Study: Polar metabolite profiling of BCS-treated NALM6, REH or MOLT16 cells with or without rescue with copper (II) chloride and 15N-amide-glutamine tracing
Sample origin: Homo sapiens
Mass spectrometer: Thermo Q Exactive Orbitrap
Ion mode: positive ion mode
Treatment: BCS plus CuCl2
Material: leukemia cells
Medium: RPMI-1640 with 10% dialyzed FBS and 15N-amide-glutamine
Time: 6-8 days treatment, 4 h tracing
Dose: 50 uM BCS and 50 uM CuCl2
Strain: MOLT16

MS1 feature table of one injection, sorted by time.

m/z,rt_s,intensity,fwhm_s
801.309,1150,2.9e5,14
919.735,1150,2.9e5,20
105.042,1150,2.8e5,26
644.838,1150,2.6e5,10
378.878,1150,2.3e5,39
418.871,1150,2.3e5,22
382.903,1150,1.9e5,13
656.800,1151,6.9e5,14
509.850,1151,6.9e5,22
340.902,1151,6.4e5,26
939.747,1151,5.9e5,10
970.743,1151,5.4e5,26
659.776,1151,5.0e5,25
168.954,1151,4.1e5,19
750.297,1151,4.1e5,10
655.328,1151,3.8e5,25
949.262,1151,3.6e5,19
896.282,1151,3.3e5,30
106.972,1151,2.8e5,39
551.341,1151,2.6e5,14
593.331,1151,2.5e5,9
356.912,1151,2.3e5,26
226.905,1151,1.9e5,39
520.341,1151,1.7e5,10
484.843,1151,1.7e5,19
315.905,1151,1.6e5,14
70.753,1151,1.4e5,23
907.775,1153,5.9e5,22
870.697,1153,5.4e5,22
848.713,1153,5.1e5,22
686.326,1153,4.7e5,13
593.806,1153,4.3e5,22
656.831,1153,4.2e5,23
572.804,1153,3.9e5,30
111.092,1153,3.2e5,592
718.829,1153,3.1e5,26
634.846,1153,2.9e5,29
317.915,1153,2.4e5,26
107.641,1153,1.6e5,12
823.794,1154,5.9e5,23
113.107,1154,3.5e5,436
193.131,1154,2.9e5,32
422.884,1154,2.7e5,7
266.172,1154,2.6e5,57
792.291,1154,2.3e5,9
675.835,1154,1.8e5,9
250.948,1154,1.6e5,17
88.022,1154,1.5e5,52
89.107,1154,1.1e5,17
510.851,1156,3.3e5,22
843.297,1156,2.7e5,26
484.895,1156,2.4e5,31
666.820,1156,2.2e5,30
169.980,1157,2.8e5,38
759.316,1157,2.7e5,14
286.927,1157,2.3e5,47
162.954,1157,1.3e5,12
128.973,1159,2.7e5,16
111.055,1159,1.6e5,48
731.749,1160,1.4e5,9
128.967,1161,3.6e5,30
801.309,1161,2.6e5,7
226.936,1161,2.6e5,22
398.871,1161,2.0e5,16
101.071,1161,1.4e5,45
331.208,1163,1.4e5,13
464.843,1163,1.0e5,13
128.985,1163,1.0e5,10
161.096,1163,9.9e4,10
378.904,1163,9.9e4,13
133.079,1164,2.6e5,46
136.062,1164,2.0e5,50
163.133,1164,1.6e5,39
148.061,1164,1.5e5,12
374.856,1164,1.1e5,9
120.972,1164,1.1e5,21
288.195,1166,1.9e5,43
329.004,1166,1.3e5,37
677.307,1166,1.0e5,4
112.112,1166,8.0e4,36
119.086,1167,6.4e5,278
123.055,1167,1.5e5,35
770.307,1167,9.3e4,7
120.066,1167,8.7e4,36
180.964,1169,4.1e5,42
433.330,1169,1.5e5,40
115.123,1169,1.5e5,35
938.275,1169,1.1e5,9
280.136,1169,9.8e4,33
157.134,1169,8.9e4,35
173.201,1169,8.8e4,33
918.266,1169,8.2e4,10
89.071,1169,7.8e4,36
279.092,1169,7.0e4,35
186.944,1170,2.9e5,31
179.064,1170,1.9e5,46
269.099,1170,9.4e4,35
198.186,1170,8.2e4,32
700.762,1170,8.0e4,15
167.107,1170,7.3e4,9
140.972,1172,4.5e5,32
184.181,1172,1.1e5,39
144.982,1172,1.0e5,33
175.119,1172,9.7e4,15
137.071,1172,7.8e4,35
128.107,1172,7.4e4,33
218.949,1172,6.7e4,23
147.092,1172,6.4e4,18
135.081,1173,7.7e5,319
393.289,1173,1.1e5,35
170.118,1173,8.9e4,35
215.223,1173,7.4e4,30
75.055,1173,7.1e4,15
343.143,1173,6.6e4,20
139.050,1173,6.6e4,33
237.163,1175,1.7e5,42
290.240,1175,1.1e5,43
190.050,1175,9.9e4,30
309.226,1175,8.6e4,32
315.173,1175,6.4e4,32
214.090,1176,2.2e5,37
122.006,1176,7.9e4,18
177.128,1176,6.1e4,32
158.154,1178,2.0e5,42
420.318,1178,1.3e5,42
199.144,1178,1.3e5,39
175.090,1178,1.1e5,39
142.123,1178,6.7e4,29
118.065,1178,6.1e4,32
327.007,1179,1.3e5,37
117.102,1179,1.2e5,37
872.767,1179,9.3e4,10
819.786,1179,9.1e4,9
704.803,1179,8.4e4,7
914.761,1179,8.2e4,9
861.774,1179,8.0e4,9
735.805,1179,7.6e4,9
777.794,1179,7.4e4,9
102.091,1179,7.3e4,37
162.076,1179,7.1e4,32
883.758,1179,7.0e4,9
642.805,1179,6.4e4,15
830.778,1179,6.4e4,7
163.039,1179,5.9e4,33
757.781,1179,5.9e4,9
788.784,1181,9.2e4,9
746.796,1181,8.8e4,7
726.789,1181,8.6e4,15
651.823,1181,8.1e4,8
104.071,1181,7.5e4,36
693.811,1181,7.3e4,15
860.742,1181,7.1e4,8
903.769,1181,6.5e4,9
141.066,1181,6.2e4,32
174.128,1182,2.4e5,48
608.803,1182,1.8e5,12
652.766,1182,1.7e5,11
648.819,1182,1.5e5,11
838.760,1182,1.1e5,11
922.749,1182,1.0e5,11
820.730,1182,7.7e4,12
944.725,1182,7.6e4,6
984.747,1182,7.5e4,8
436.840,1182,7.3e4,14
144.921,1182,7.0e4,17
776.762,1182,6.3e4,6
780.708,1182,6.1e4,11
462.820,1184,7.3e5,12
502.813,1184,4.1e5,11
568.783,1184,3.7e5,11
244.190,1184,3.2e5,46
692.780,1184,2.1e5,11
630.782,1184,1.9e5,11
608.777,1184,1.8e5,14
524.821,1184,1.8e5,11
399.249,1184,1.6e5,46
674.742,1184,1.6e5,11
586.820,1184,1.5e5,12
714.763,1184,1.4e5,12
239.148,1184,1.3e5,40
732.801,1184,1.2e5,12
754.778,1184,1.2e5,11
542.859,1184,1.2e5,14
798.744,1184,1.0e5,9
736.746,1184,1.0e5,15
816.783,1184,9.1e4,11
900.766,1184,8.7e4,9
758.724,1184,6.8e4,9
701.799,1184,6.6e4,6
785.781,1184,5.9e4,6
396.847,1185,9.2e5,14
334.873,1185,3.5e5,15
440.837,1185,2.3e5,14
418.855,1185,2.3e5,14
670.802,1185,2.0e5,14
502.839,1185,1.6e5,14
546.805,1185,1.5e5,14
564.837,1185,1.2e5,14
690.717,1185,1.1e5,9
624.747,1185,1.1e5,9
668.741,1185,1.1e5,9
268.902,1185,1.0e5,15
330.875,1185,9.0e4,14
228.909,1185,7.8e4,18
916.740,1185,7.0e4,14
832.756,1185,6.6e4,14
752.717,1185,6.5e4,11
938.723,1185,6.0e4,9
118.086,1187,8.8e5,29
584.757,1187,2.1e5,12
224.912,1187,1.8e5,15
686.772,1187,1.5e5,9
312.891,1187,1.4e5,18
480.856,1187,1.4e5,14
708.754,1187,1.3e5,12
646.756,1187,1.2e5,9
664.793,1187,1.1e5,14
562.775,1187,1.0e5,11
186.918,1187,9.1e4,18
396.873,1187,9.1e4,15
730.739,1187,8.4e4,9
414.819,1187,8.0e4,14
748.769,1187,7.8e4,15
770.753,1187,7.4e4,8
814.720,1187,6.7e4,8
480.792,1187,6.4e4,12
478.794,1188,4.3e5,12
518.787,1188,2.1e5,11
164.067,1188,2.0e5,30
456.812,1188,1.6e5,12
540.795,1188,1.1e5,11
624.773,1188,1.1e5,11
602.795,1188,1.1e5,9
724.729,1188,8.6e4,8
746.713,1188,7.4e4,9
706.692,1188,6.9e4,12
372.828,1190,7.7e5,14
412.821,1190,6.0e5,12
350.847,1190,2.5e5,17
600.732,1190,1.7e5,11
434.829,1190,1.7e5,15
228.195,1190,1.6e5,42
534.761,1190,1.6e5,12
702.746,1190,1.2e5,11
618.765,1190,1.2e5,14
558.829,1190,1.2e5,14
518.813,1190,1.1e5,12
374.826,1190,1.1e5,14
662.731,1190,9.4e4,12
144.934,1190,9.3e4,18
580.812,1190,9.2e4,14
415.008,1190,8.9e4,35
640.748,1190,8.6e4,12
786.728,1190,8.4e4,11
578.751,1190,8.2e4,12
412.846,1190,7.6e4,14
640.722,1190,6.6e4,14
684.710,1190,6.5e4,12
88.076,1191,7.1e5,42
494.768,1191,3.3e5,14
496.831,1191,1.2e5,12
596.786,1191,1.1e5,14
680.763,1191,9.8e4,12
534.787,1191,9.6e4,14
656.722,1191,8.6e4,12
556.766,1191,8.3e4,14
802.703,1191,8.2e4,11
196.938,1191,8.1e4,17
764.745,1191,7.1e4,9
740.705,1191,6.9e4,11
496.766,1191,6.8e4,14
388.802,1193,5.6e5,12
428.795,1193,4.2e5,14
616.702,1193,1.5e5,12
472.786,1193,1.3e5,14
512.805,1193,1.3e5,14
550.736,1193,1.2e5,14
696.738,1193,1.1e5,12
718.721,1193,9.7e4,12
678.701,1193,8.2e4,11
594.725,1193,6.9e4,12
200.894,1194,9.0e5,14
510.742,1194,3.1e5,12
143.040,1194,2.8e5,27
202.892,1194,1.4e5,14
80.954,1194,1.3e5,18
574.804,1194,1.2e5,12
328.865,1194,1.0e5,17
428.820,1194,9.5e4,12
430.793,1194,8.1e4,14
572.741,1194,8.0e4,12
156.946,1194,7.6e4,17
244.883,1194,7.2e4,14
818.678,1194,6.5e4,11
139.018,1194,6.5e4,27
429.239,1194,6.2e4,17
450.803,1196,1.5e5,12
488.760,1196,1.5e5,11
282.145,1196,1.2e5,17
390.800,1196,1.1e5,12
550.762,1196,9.9e4,11
734.696,1196,9.8e4,11
634.740,1196,9.3e4,12
119.040,1196,9.0e4,33
632.677,1196,8.9e4,11
446.768,1196,8.5e4,11
512.740,1196,8.1e4,12
160.909,1196,7.7e4,9
610.695,1196,7.4e4,9
162.906,1196,7.1e4,14
762.684,1196,6.3e4,11
444.769,1197,2.9e5,11
366.820,1197,2.2e5,12
161.905,1197,1.2e5,12
566.707,1197,9.6e4,9
710.651,1197,6.4e4,8
688.667,1197,6.2e4,8
338.804,1199,5.9e5,9
284.837,1199,3.3e5,11
526.716,1199,2.4e5,9
460.744,1199,2.0e5,8
340.803,1199,1.7e5,6
260.857,1199,1.5e5,9
406.774,1199,1.3e5,9
138.920,1199,1.1e5,18
504.735,1199,1.1e5,9
218.866,1199,1.1e5,9
590.778,1199,1.1e5,11
750.666,1199,9.7e4,8
344.838,1199,9.6e4,11
276.195,1199,8.6e4,32
160.895,1199,7.7e4,8
648.651,1199,7.6e4,8
528.715,1199,7.5e4,9
276.830,1199,6.4e4,6
1048.775,1682,1.9e5,2
